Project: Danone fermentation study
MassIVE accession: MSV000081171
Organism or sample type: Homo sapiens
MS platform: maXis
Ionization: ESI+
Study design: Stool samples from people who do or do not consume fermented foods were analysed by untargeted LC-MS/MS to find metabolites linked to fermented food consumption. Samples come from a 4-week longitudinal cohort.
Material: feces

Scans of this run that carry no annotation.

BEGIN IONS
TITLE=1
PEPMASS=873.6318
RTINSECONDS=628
226.9517 20
337.1063 5
362.9301 7
430.9180 6
498.9103 5
559.5181 100
560.5237 29
561.5498 4
737.5539 10
870.6273 4
END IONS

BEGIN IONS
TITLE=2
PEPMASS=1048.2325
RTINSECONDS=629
226.9509 3
1019.2019 2
1024.2137 1
1044.2284 2
1044.7415 2
1045.2502 3
1045.7574 2
1046.2699 1
1046.7120 27
1048.2329 100
END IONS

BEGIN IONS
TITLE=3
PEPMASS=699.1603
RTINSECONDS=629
117.0899 32
226.9510 87
267.1778 27
430.9115 31
447.2926 33
467.8088 32
696.1361 82
696.4674 100
696.8074 88
697.1394 36
END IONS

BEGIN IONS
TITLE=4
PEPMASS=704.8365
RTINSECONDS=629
158.9646 39
226.9523 100
362.9266 27
365.1418 28
430.9092 63
621.4140 25
679.4603 26
687.1411 27
687.4822 24
701.5095 39
END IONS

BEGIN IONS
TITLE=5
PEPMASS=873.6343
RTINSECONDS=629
226.9520 30
362.9222 10
430.9108 9
498.9024 6
559.4572 8
559.5186 100
560.5219 41
561.5262 7
737.5514 8
738.5549 6
END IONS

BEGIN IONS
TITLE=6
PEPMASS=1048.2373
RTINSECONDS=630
226.9510 2
1023.7167 1
1024.7213 1
1044.2311 1
1044.7264 2
1045.2638 3
1045.7509 3
1046.2744 1
1046.7101 18
1048.2327 100
END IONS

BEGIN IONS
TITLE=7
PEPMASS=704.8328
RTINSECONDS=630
117.0920 30
226.9536 100
331.2104 27
362.9247 35
365.1363 44
430.9147 78
447.2944 26
679.4604 46
701.5117 45
704.8365 24
END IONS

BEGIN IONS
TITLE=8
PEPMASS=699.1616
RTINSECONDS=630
99.0827 49
158.9650 50
226.9522 100
430.9124 49
438.2935 42
496.3378 56
496.8333 36
696.1369 99
696.4702 92
696.8024 52
END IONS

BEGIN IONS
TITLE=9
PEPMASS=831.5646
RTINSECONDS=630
226.9516 20
352.8966 6
362.9334 10
701.5135 10
706.4768 7
763.5732 100
764.5737 52
765.5696 8
827.6539 5
829.6344 7
END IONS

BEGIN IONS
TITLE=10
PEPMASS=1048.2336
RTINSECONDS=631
226.9491 1
1019.2056 1
1023.7111 1
1044.2321 1
1044.7410 1
1045.2483 2
1045.7544 2
1046.2456 1
1046.7037 17
1048.2314 100
END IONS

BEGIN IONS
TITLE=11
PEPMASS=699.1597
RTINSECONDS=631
158.9637 45
175.1361 38
226.9509 100
430.9145 46
438.2880 46
447.2884 38
467.3093 49
696.1360 64
696.4745 54
696.8101 57
END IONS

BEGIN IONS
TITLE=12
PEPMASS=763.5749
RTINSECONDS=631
101.0699 100
102.0708 13
158.9645 19
226.9509 35
706.1555 62
706.4845 75
706.8206 51
707.1506 14
761.5840 13
763.5680 80
END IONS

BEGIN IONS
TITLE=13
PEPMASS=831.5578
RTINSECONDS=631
90.9755 11
158.9658 15
226.9518 24
430.9130 12
559.5211 16
560.5221 12
707.1583 10
763.5671 100
764.5718 28
802.8944 12
END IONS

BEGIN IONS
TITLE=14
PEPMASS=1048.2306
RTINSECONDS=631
226.9471 2
447.3056 1
1018.7054 1
1024.1958 1
1045.2655 2
1045.7517 3
1046.2571 2
1046.6089 1
1046.7089 14
1048.2308 100
END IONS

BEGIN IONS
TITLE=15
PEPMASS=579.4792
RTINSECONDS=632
90.9759 14
128.9529 9
226.9505 17
243.9375 11
265.9659 18
286.8589 9
295.1980 37
296.2038 10
576.4239 13
579.4766 100
END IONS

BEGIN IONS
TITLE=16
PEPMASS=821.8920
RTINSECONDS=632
226.9519 31
685.4583 15
706.4969 19
751.5668 14
752.5689 17
802.8903 91
803.2272 100
803.5559 60
803.8979 33
821.8856 85
END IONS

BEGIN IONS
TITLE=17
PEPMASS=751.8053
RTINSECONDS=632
226.9520 28
706.1526 92
706.4852 100
706.8192 81
707.1540 37
707.4868 27
748.1566 23
749.5020 67
749.8389 79
750.1731 70
END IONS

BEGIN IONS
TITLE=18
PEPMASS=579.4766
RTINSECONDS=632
140.0752 6
158.9625 7
226.9536 9
242.2779 7
295.2053 25
362.9068 6
576.4092 9
576.5114 7
577.4266 7
579.4720 100
END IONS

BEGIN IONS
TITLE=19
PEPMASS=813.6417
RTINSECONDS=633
150.1280 46
151.1297 4
226.9484 14
550.7114 3
743.5491 3
810.5494 3
811.5485 3
811.6177 4
811.8681 4
813.6443 100
END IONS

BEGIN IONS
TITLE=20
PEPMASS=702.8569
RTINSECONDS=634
117.0916 36
175.1339 34
226.9509 100
409.2673 49
430.9130 80
438.2908 52
467.3096 34
496.3356 35
563.3731 44
679.4627 37
END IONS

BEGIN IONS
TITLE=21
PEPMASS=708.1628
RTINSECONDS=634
705.4775 2
705.8082 2
706.1522 79
706.4869 100
END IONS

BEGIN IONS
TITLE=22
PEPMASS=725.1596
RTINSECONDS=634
685.4371 16
686.4391 5
687.4412 2
706.1539 82
706.4877 100
706.8221 64
707.1565 23
707.4927 8
722.4969 3
725.1645 15
END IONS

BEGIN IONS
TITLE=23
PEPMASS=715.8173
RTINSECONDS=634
117.0972 10
243.9410 13
371.2754 13
403.2538 14
430.9225 11
712.1608 17
712.4811 34
713.5798 16
713.8647 11
715.8178 100
END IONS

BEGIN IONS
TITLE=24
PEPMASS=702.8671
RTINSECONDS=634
117.0905 38
226.9506 100
389.2514 48
430.9173 73
467.3108 48
505.3364 58
554.3757 38
563.3797 38
621.4232 50
679.4637 41
END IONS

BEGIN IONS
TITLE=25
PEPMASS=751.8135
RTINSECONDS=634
226.9491 28
706.1522 100
706.4883 71
706.8215 35
707.1607 43
725.4984 23
748.5048 18
749.5041 39
749.8433 59
750.1784 30
END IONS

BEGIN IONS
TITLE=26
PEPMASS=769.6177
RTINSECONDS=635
90.9760 12
158.9642 15
226.9529 100
362.9317 19
430.9124 18
498.9036 30
566.8936 11
634.8809 12
706.5002 12
769.6171 90
END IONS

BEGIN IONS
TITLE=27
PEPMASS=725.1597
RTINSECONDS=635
685.4411 18
686.4393 9
705.7945 2
706.1537 93
706.4879 100
706.8208 65
707.1586 27
707.4948 8
707.8110 2
725.1590 25
END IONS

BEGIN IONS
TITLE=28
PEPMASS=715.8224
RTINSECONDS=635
158.9637 10
226.9511 10
403.2612 9
447.9002 9
712.1521 12
712.4785 16
713.4448 11
713.5748 12
714.1672 12
715.8245 100
END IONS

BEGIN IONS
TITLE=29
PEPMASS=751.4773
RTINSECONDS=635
226.9545 22
706.1521 82
706.4897 100
706.8273 35
707.1512 19
725.1527 19
748.5159 26
749.5076 47
749.6093 18
749.8425 92
END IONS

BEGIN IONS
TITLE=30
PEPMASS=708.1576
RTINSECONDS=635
706.1541 82
706.4888 100
END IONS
